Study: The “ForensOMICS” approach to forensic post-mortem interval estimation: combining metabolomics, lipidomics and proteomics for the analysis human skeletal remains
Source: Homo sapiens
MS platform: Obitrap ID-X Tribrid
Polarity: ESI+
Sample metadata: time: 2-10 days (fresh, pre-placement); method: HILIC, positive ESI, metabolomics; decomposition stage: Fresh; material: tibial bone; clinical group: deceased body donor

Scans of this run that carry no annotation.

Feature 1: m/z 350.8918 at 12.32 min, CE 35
90.9762 940
116.1153 857
124.0038 889
163.0133 815
195.0270 832
246.9364 960
295.0553 999

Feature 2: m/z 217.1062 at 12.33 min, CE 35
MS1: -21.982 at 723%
111.0436 873
140.4036 483
147.3284 481
147.3462 914
147.3557 999
147.3644 960
147.3750 589
147.3828 485
155.0698 816
173.4601 935

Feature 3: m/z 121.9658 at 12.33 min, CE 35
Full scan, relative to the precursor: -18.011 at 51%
56.9911 373
63.0279 358
80.0491 707
93.0568 786
94.0646 999
98.9177 407

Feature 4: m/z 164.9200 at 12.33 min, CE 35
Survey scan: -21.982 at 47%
95.0977 999
96.1242 906
109.0759 784
130.8815 825
145.8266 941

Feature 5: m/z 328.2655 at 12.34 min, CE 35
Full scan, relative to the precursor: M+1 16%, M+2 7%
75.0257 458
89.0592 336
93.0361 796
98.9837 999
117.0725 577
133.8197 168
169.9727 170
283.1735 222
304.2287 291
308.8268 214

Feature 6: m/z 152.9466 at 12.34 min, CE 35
78.9474 428
79.8574 417
88.7441 409
88.8209 440
147.3367 471
147.3461 397
147.3547 999
147.3638 805
147.3814 421
149.5647 453

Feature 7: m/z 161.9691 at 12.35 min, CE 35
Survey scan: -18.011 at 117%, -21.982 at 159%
62.6185 389
73.7965 432
84.0425 453
138.6924 395
147.3375 454
147.3456 665
147.3549 999
147.3645 659
147.3744 617
147.3827 403

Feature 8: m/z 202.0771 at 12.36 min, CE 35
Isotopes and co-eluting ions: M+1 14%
52.9941 26
54.0465 26
65.0738 28
87.9590 27
180.2080 28
202.0767 999

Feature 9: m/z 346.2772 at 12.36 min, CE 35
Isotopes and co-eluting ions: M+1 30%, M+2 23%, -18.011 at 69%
75.0256 386
93.0361 999
117.0724 455
194.0795 132
304.2289 986

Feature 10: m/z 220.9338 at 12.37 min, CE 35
56.0714 201
79.0189 215
90.9761 999
127.0677 183

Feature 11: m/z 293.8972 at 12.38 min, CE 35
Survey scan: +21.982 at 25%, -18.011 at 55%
61.9765 986
85.8996 891
140.0099 999
188.1994 870

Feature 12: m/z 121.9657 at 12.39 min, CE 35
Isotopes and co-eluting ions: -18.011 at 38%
61.0625 473
79.1091 482
93.0567 999
96.1044 474
99.0076 543
105.0694 601
